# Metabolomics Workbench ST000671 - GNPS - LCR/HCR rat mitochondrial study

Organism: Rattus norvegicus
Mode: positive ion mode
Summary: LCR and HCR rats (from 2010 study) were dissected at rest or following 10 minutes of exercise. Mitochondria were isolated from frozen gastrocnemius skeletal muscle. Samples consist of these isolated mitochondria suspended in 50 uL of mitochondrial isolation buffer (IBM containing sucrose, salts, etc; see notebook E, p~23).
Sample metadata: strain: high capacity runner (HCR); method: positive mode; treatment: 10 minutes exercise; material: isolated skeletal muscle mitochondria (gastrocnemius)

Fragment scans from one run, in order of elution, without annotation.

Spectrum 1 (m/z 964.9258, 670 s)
mz	INTENSITY
964.9183	100
904.7663	4
291.2258	4
88.1126	5

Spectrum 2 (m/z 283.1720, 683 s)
mz	INTENSITY
227.0883	47
223.0820	40
223.0440	70
222.9987	40
196.1527	13
195.0936	19
180.8974	18
171.0247	18
163.0218	100
162.9991	17
162.9873	51
157.0998	17
154.0778	11
134.8870	21
133.0845	8
114.9621	48
102.9692	77
80.9479	8

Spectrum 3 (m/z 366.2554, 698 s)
mz	INTENSITY
366.2522	29
331.9460	2
314.9209	2
305.9408	2
279.0929	100
204.0509	3
203.0498	2
201.0477	11
186.0488	2
100.1136	3
88.1125	49

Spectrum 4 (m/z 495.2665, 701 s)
mz	INTENSITY
495.2706	26
434.9533	4
413.2671	100
102.1270	7

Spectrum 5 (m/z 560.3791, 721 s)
mz	INTENSITY
560.3774	100
231.9847	3
88.1148	2

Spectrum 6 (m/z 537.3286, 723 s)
mz	INTENSITY
520.1557	68
519.1348	68
477.2389	33
477.1896	65
455.2232	16
416.9585	61
416.0317	46
372.9489	58
327.9693	54
282.0547	100
281.0559	62
147.0659	36

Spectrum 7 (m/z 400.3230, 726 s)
mz	INTENSITY
383.2785	100
339.9731	3
327.1967	2
277.2169	2
271.1522	90
233.1898	2
209.1156	5
177.1093	2
165.0892	11
133.0841	5
121.0637	9
102.1288	1
93.0717	1
89.0598	3
88.1130	27
57.0727	2

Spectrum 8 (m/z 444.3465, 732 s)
mz	INTENSITY
427.3789	6
427.3069	100
315.1806	52
277.2175	5
233.1880	3
209.1151	3
185.1165	2
177.1136	2
165.0927	5
133.0872	5
121.0649	3

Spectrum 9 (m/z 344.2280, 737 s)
mz	INTENSITY
344.2306	26
327.2003	20
327.0789	89
327.0069	100
250.9990	43
215.0236	7
174.9913	34
152.0600	4
133.0884	2
102.1261	1
98.9846	45
88.1141	1

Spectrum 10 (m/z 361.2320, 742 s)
mz	INTENSITY
361.2349	100
301.0209	5
300.8836	9
278.9536	4
240.9903	15
180.9784	3
164.0760	1
163.0751	1
128.9504	1

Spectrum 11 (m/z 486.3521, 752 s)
mz	INTENSITY
486.3506	100
426.0399	8
426.0093	2
425.9846	2
425.9685	15
423.9667	6
401.1478	4
322.0040	2
269.1108	5
102.1299	7
100.1101	4
88.1131	16
87.0416	1

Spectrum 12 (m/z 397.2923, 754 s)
mz	INTENSITY
336.9689	100
276.9496	32
258.9453	31
258.9324	31
88.1128	18

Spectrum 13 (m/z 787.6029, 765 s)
mz	INTENSITY
787.6007	100
727.5018	3
727.4629	4
700.4899	1
397.2928	9
367.2001	1
207.9976	1
185.0749	1
184.0728	14

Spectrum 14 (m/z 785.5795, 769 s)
mz	INTENSITY
785.5892	100
184.0722	10

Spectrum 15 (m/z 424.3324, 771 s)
mz	INTENSITY
424.3279	79
407.3447	14
407.3281	32
407.2675	57
366.1064	80
364.0167	27
363.9706	60
339.1551	100
338.9709	6
337.2192	6
320.9591	19
262.9880	6
239.1577	11
239.1444	68
133.0840	12
102.1263	25
88.1123	26

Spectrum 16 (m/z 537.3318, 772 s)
mz	INTENSITY
537.3378	100
520.1265	3
504.1120	1
493.1741	2
492.9703	1
459.1938	5
450.2655	2
441.1342	2
282.0606	2
282.0424	2
281.0492	3
217.1073	1
147.0634	2

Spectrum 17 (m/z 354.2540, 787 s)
mz	INTENSITY
271.9716	41
269.0010	49
250.0171	31
207.1014	43
186.9943	7
107.9670	31
104.9919	25
88.1141	100
87.0442	14

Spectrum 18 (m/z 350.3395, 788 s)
mz	INTENSITY
350.3424	100
333.3064	5
333.1862	6
333.1025	4
333.0027	7
332.9908	5
332.9533	10
331.9420	3
315.9277	5
315.9170	9
314.9226	6
308.1964	6
297.9197	9
296.9245	3
287.8909	5
286.8891	3
272.9886	3
267.1655	2
267.1501	3
255.9068	3
255.0017	9
254.9875	9
254.9138	2
245.8867	2
230.1401	3
230.0363	2
229.9624	3
229.9260	3
225.1337	6
184.1827	3
176.9846	5
154.1199	4
113.0584	2
98.9837	11
88.1149	10
86.0983	4

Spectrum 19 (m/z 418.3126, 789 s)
mz	INTENSITY
418.3169	24
401.2244	9
400.2482	7
383.2780	2
358.0270	6
357.9962	19
357.9335	6
336.1314	2
330.0059	6
313.9518	10
256.9618	9
245.0276	9
231.9508	3
231.9401	2
219.1083	5
105.0247	3
89.1158	1
88.1128	100

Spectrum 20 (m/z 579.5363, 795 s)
mz	INTENSITY
579.5336	100
88.1114	1

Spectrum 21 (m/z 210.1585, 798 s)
mz	INTENSITY
210.1572	100
175.0950	33
168.1076	13
126.0704	4

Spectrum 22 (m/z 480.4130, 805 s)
mz	INTENSITY
414.2631	5
372.9672	9
281.0533	4
102.1305	2
90.1208	2
89.1158	38
88.1131	100
88.0788	2

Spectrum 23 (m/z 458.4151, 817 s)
mz	INTENSITY
441.3713	22
441.3120	44
440.2556	11
398.3030	100
353.9884	20
346.9311	20
269.0294	35
132.1389	97
88.1134	74

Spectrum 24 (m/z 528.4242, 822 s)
mz	INTENSITY
528.4218	100
102.1281	9
88.1143	2

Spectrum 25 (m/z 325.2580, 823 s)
mz	INTENSITY
308.1841	19
307.0058	10
280.9608	18
280.9076	14
265.0090	13
265.0030	13
264.9859	51
264.9543	22
264.9004	4
264.8751	4
246.9305	26
242.1837	43
224.1238	12
223.9791	8
223.0748	4
222.9716	12
220.9571	4
208.1754	4
205.0431	31
204.9774	8
184.9849	11
183.0062	15
127.0844	12
107.9678	6
102.1255	6
89.1160	8
88.1132	100
85.0367	5
62.9809	2

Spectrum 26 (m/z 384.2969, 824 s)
mz	INTENSITY
367.2611	23
349.1613	10
340.0176	5
324.2191	7
323.9828	15
323.9494	23
323.9171	23
322.9700	7
318.9797	2
302.1568	14
302.0184	9
299.0223	7
297.2482	7
288.9482	7
288.9313	16
282.1812	9
279.9823	5
279.9350	5
272.1625	7
271.1542	4
263.0921	4
255.1244	100
255.0323	9
241.0731	6
240.9432	6
238.9482	8
227.1279	59
193.0839	8
165.0902	12
135.0061	5
128.9544	6
121.0650	7
102.1312	7
88.1139	4
73.0307	18
57.0705	10

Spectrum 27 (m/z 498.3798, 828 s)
mz	INTENSITY
498.3797	100
413.2674	74
372.9737	75
344.9373	4
88.1124	29

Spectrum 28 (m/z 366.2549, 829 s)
mz	INTENSITY
349.2996	3
349.2895	1
347.9437	3
331.9478	2
324.1853	1
321.9883	1
306.1660	6
306.0376	6
305.9574	5
305.9191	1
305.8895	2
286.8911	4
279.1661	1
279.0923	100
223.1049	5
204.0512	1
203.0499	3
201.0732	2
201.0425	10
127.0913	1
100.1186	1
100.1120	5
88.1132	36
83.0893	1

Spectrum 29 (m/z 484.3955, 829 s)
mz	INTENSITY
484.3939	100
364.1411	4
339.1437	4
259.9819	14
102.1273	31
100.1174	6
88.1148	7

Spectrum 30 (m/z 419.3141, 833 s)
mz	INTENSITY
419.3156	63
358.9480	100
340.9417	45
314.9651	31
298.9288	8
232.9723	32
186.9936	12
149.0247	19
128.9529	10
89.1149	17
88.1149	20
71.0851	15

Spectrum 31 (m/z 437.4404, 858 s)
mz	INTENSITY
377.2438	24
377.1991	94
377.1190	24
256.9629	98
149.0199	11
88.1134	100

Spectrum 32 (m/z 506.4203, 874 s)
mz	INTENSITY
116.1438	100
102.1283	5
100.1105	9
88.1131	30

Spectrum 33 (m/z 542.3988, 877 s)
mz	INTENSITY
542.4025	100
507.3402	44
253.0357	5
225.0089	6
88.1112	9

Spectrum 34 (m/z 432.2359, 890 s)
mz	INTENSITY
415.2085	30
379.9115	100
371.9386	99
354.9437	41
119.0899	16
102.1284	59

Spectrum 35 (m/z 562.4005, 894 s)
mz	INTENSITY
562.4020	100
88.1141	9

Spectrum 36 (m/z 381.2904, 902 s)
mz	INTENSITY
381.2947	100
363.0012	6
320.9523	31
320.9225	14
260.9657	10
260.9553	17
238.9266	7
105.0278	1
102.1264	8
100.1144	4
88.1116	1

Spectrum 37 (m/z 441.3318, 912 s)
mz	INTENSITY
441.3253	100
380.9543	13
380.9136	10
261.0287	28
182.9936	11
170.9967	7
88.1140	10
59.0623	6

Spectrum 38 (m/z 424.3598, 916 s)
mz	INTENSITY
424.3570	100
407.3309	21
366.1108	9
339.1604	31
303.9628	2
259.9706	6
239.1478	42
133.0824	6
88.1148	6

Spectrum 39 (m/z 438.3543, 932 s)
mz	INTENSITY
438.3494	100
394.0651	22
349.9972	15
257.9702	4
256.9583	18
100.1151	45
88.1150	18

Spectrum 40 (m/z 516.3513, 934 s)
mz	INTENSITY
516.3536	100
481.0249	4
471.3110	4
456.2354	2
456.2143	2
456.0455	4
431.1176	4
359.2090	2
359.1890	2
315.1640	2
277.2233	1
277.2088	1
165.0956	2
135.0776	2
